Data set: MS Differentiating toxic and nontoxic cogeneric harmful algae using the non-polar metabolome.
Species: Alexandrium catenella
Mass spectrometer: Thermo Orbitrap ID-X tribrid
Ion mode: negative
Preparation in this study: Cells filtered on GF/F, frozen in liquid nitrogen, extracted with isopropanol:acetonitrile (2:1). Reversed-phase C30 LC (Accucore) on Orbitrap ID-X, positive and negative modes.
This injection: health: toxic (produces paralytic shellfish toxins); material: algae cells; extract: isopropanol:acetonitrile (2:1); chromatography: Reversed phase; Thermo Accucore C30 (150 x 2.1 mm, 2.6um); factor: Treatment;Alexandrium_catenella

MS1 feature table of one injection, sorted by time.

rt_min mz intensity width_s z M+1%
5.11 236.996 8.6e4 35 - -
5.11 1187.818 8.3e4 3 - -
5.11 776.514 8.3e4 4 - -
5.11 485.005 7.8e4 29 - -
5.12 1045.681 1.9e5 16 1 71
5.12 580.494 1.8e5 5 1 40
5.13 299.099 4.0e5 18 - -
5.13 1036.647 3.0e5 4 1 34
5.13 729.512 2.9e5 4 1 38
5.13 1173.292 2.9e5 4 1 87
5.13 662.536 1.9e5 4 - -
5.13 639.484 1.4e5 4 1 45
5.13 467.014 9.9e4 41 - -
5.13 368.999 8.6e4 13 - -
5.13 170.987 8.1e4 45 - -
5.13 728.516 7.7e4 4 - -
5.14 951.591 3.2e5 8 - -
5.14 981.524 2.3e5 4 1 77
5.14 730.517 1.1e5 6 - -
5.14 742.539 1.0e5 5 - -
5.14 305.023 9.8e4 47 - -
5.14 799.482 9.2e4 4 - -
5.14 382.994 8.2e4 8 - -
5.15 797.500 1.3e5 5 1 41
5.15 242.987 1.0e5 16 - -
5.15 479.091 9.6e4 13 - -
5.15 433.012 9.4e4 28 - -
5.15 415.021 8.3e4 39 - -
5.15 333.018 8.0e4 19 - -
5.16 192.989 1.3e5 34 - -
5.16 640.552 1.2e5 4 1 34
5.17 952.595 2.1e5 7 1 36
5.17 341.004 2.0e5 74 - -
5.17 226.995 1.3e5 31 - -
5.17 708.540 1.0e5 4 1 60
5.17 353.004 9.7e4 29 - -
5.18 769.547 4.0e5 6 1 54
5.18 345.104 2.1e5 15 - -
5.18 515.016 8.7e4 62 - -
5.18 405.071 7.9e4 19 - -
5.19 1080.698 1.0e5 4 1 87
5.20 695.503 3.2e5 4 1 32
5.20 259.002 1.8e5 33 - -
5.20 423.007 1.7e5 32 - -
5.20 180.989 1.1e5 13 - -
5.20 385.010 1.0e5 33 - -
5.20 283.001 8.8e4 43 - -
5.20 703.531 7.8e4 4 - -
5.21 795.563 1.9e5 5 1 56
5.21 323.013 1.7e5 35 - -
5.21 638.536 1.2e5 8 - -
5.21 1227.670 9.4e4 6 1 75
5.21 403.001 9.0e4 9 - -
5.21 383.014 8.3e4 6 - -
5.21 611.033 8.2e4 28 - -
5.22 1086.648 2.3e5 5 1 67
5.23 749.534 2.9e5 6 1 56
5.23 511.485 1.2e5 4 - -
5.23 1008.632 7.7e4 6 - -
5.24 1066.655 3.3e5 5 1 62
5.24 1065.654 8.3e4 6 - -
5.25 665.500 4.1e5 4 1 50
5.25 635.489 3.7e5 3 1 40
5.25 1856.348 3.5e5 4 1 126
5.25 940.645 2.6e5 6 1 62
5.25 571.497 1.4e5 6 - -
5.25 1161.820 1.2e5 3 1 89
5.25 891.600 1.2e5 4 1 65
5.25 584.525 7.8e4 6 - -
5.26 1253.974 2.1e5 4 1 88
5.26 411.384 1.0e5 11 - -
5.26 1541.165 9.8e4 4 1 131
5.26 1279.973 9.6e4 4 1 109
5.26 1924.335 8.0e4 4 1 105
5.27 1490.057 2.9e5 2 1 96
5.27 946.654 9.5e4 11 - -
5.27 1085.774 8.5e4 4 1 59
5.28 1177.724 3.6e5 4 1 93
5.28 1115.609 3.6e5 4 1 85
5.28 983.539 2.9e5 4 1 66
5.28 969.557 1.0e5 5 1 94
5.28 1025.550 8.9e4 2 - -
5.29 764.581 4.5e5 6 1 48
5.29 1684.081 1.3e5 5 1 162
5.29 173.435 1.1e5 10 - -
5.29 1542.023 1.1e5 3 1 80
5.30 747.484 4.3e5 5 1 54
5.30 1859.206 3.3e5 4 1 159
5.31 746.487 1.8e5 3 - -
5.32 943.501 4.0e5 7 1 74
5.32 1132.825 2.0e5 5 1 88
5.32 946.501 1.4e5 6 - -
5.32 1027.494 9.0e4 6 - -
5.32 1570.038 8.8e4 3 - -
5.33 1024.518 2.1e5 4 1 36
5.33 951.514 1.5e5 7 - -
5.33 1836.062 1.2e5 4 1 129
5.34 1069.666 4.1e5 6 1 54
5.34 1868.070 2.6e5 4 - -
5.34 664.309 1.8e5 5 1 29
5.34 705.512 1.5e5 6 1 66
5.34 1012.710 1.2e5 6 - -
5.34 773.500 1.2e5 3 1 50
5.34 1065.512 1.2e5 4 1 72
5.34 1086.532 1.1e5 2 - -
5.34 1382.771 8.3e4 6 1 105
5.35 1089.504 1.8e5 4 1 77
5.35 679.020 8.1e4 8 - -
5.36 722.503 1.6e5 4 1 46
5.36 1013.713 1.3e5 3 1 38
5.36 676.513 1.2e5 3 - -
5.36 1158.841 7.8e4 6 1 85
5.37 843.546 1.4e5 4 - -
5.37 598.497 1.1e5 3 - -
5.37 1403.847 1.1e5 4 1 105
5.37 800.626 8.8e4 6 - -
5.38 905.652 4.5e5 5 1 67
5.38 796.503 2.4e5 4 - -
5.38 1354.005 2.2e5 4 1 99
5.38 972.668 2.0e5 9 - -
5.38 1163.708 1.6e5 18 - -
5.38 570.510 1.3e5 2 - -
5.38 843.489 1.3e5 7 - -
5.38 1415.816 8.3e4 4 - -
5.38 248.961 8.1e4 6 - -
5.39 675.476 4.0e5 4 1 38
5.39 993.511 1.7e5 5 - -
5.39 844.492 1.3e5 4 - -
5.39 368.999 1.1e5 15 - -
5.39 1052.530 1.1e5 9 - -
5.39 1327.014 8.7e4 2 - -
5.39 1072.701 7.9e4 12 - -
5.40 929.493 2.6e5 6 1 64
5.40 895.577 2.5e5 11 1 62
5.40 719.483 8.1e4 3 - -
5.41 685.505 3.5e5 7 1 53
5.41 173.435 2.1e5 12 - -
5.41 1059.493 2.0e5 9 1 70
5.41 871.634 1.5e5 7 1 71
5.41 1868.051 1.3e5 3 1 100
5.41 1624.048 1.1e5 3 - -
5.41 401.005 1.0e5 23 - -
5.41 968.513 8.7e4 6 - -
5.41 777.510 8.1e4 3 - -
5.42 1908.067 2.5e5 6 1 171
5.42 923.516 1.7e5 3 - -
5.42 1164.712 1.6e5 11 - -
5.42 1013.514 1.0e5 4 - -
5.42 172.832 8.5e4 5 - -
5.42 1917.038 8.1e4 3 - -
5.43 1848.047 2.0e5 3 1 117
5.43 986.514 1.9e5 4 1 82
5.43 168.836 1.4e5 6 - -
5.43 703.498 9.5e4 6 - -
5.44 1726.099 4.1e5 4 1 104
5.44 1849.050 3.7e5 2 1 82
5.44 818.564 3.0e5 6 1 24
5.44 971.665 2.9e5 9 - -
5.44 170.833 2.4e5 6 - -
5.44 817.560 1.8e5 8 - -
5.44 1040.513 1.7e5 5 - -
5.44 941.568 1.4e5 4 1 89
5.44 1625.050 1.3e5 6 - -
5.44 156.981 1.1e5 10 - -
5.44 1748.083 1.1e5 3 1 85
5.44 1838.064 1.1e5 3 1 104
5.44 1752.115 1.1e5 4 1 145
5.44 864.478 1.0e5 6 1 48
5.44 1002.553 8.7e4 3 - -
5.44 987.659 8.6e4 8 - -
5.45 1892.070 1.4e5 5 - -
5.45 1681.096 1.1e5 3 - -
5.45 923.501 9.6e4 4 - -
5.45 1353.032 9.1e4 3 - -
5.46 1380.022 1.6e5 6 1 89
5.46 1650.064 1.5e5 4 1 140
5.46 172.830 1.1e5 7 - -
5.47 986.540 3.3e5 6 1 40
5.47 1893.072 2.7e5 3 - -
5.47 159.975 2.6e5 13 - -
5.47 1045.681 2.6e5 5 1 68
5.47 174.956 1.7e5 18 - -
5.47 173.436 1.6e5 6 - -
5.47 1051.527 1.5e5 10 - -
5.47 1635.063 1.4e5 3 - -
5.47 999.535 1.2e5 6 1 91
5.47 1558.151 1.1e5 3 - -
5.47 1071.697 1.1e5 11 - -
5.47 691.500 1.0e5 5 - -
5.47 369.035 1.0e5 12 - -
5.47 1014.517 1.0e5 6 - -
5.47 1305.900 9.5e4 3 1 88
5.47 523.002 9.1e4 19 - -
5.47 693.036 8.6e4 18 - -
5.47 858.595 4.3e5 6 1 50
5.47 981.523 2.4e5 8 1 78
5.47 1593.025 1.5e5 2 - -
5.47 822.519 1.5e5 6 - -
5.47 937.549 1.1e5 4 1 52
5.47 1592.019 9.2e4 3 - -
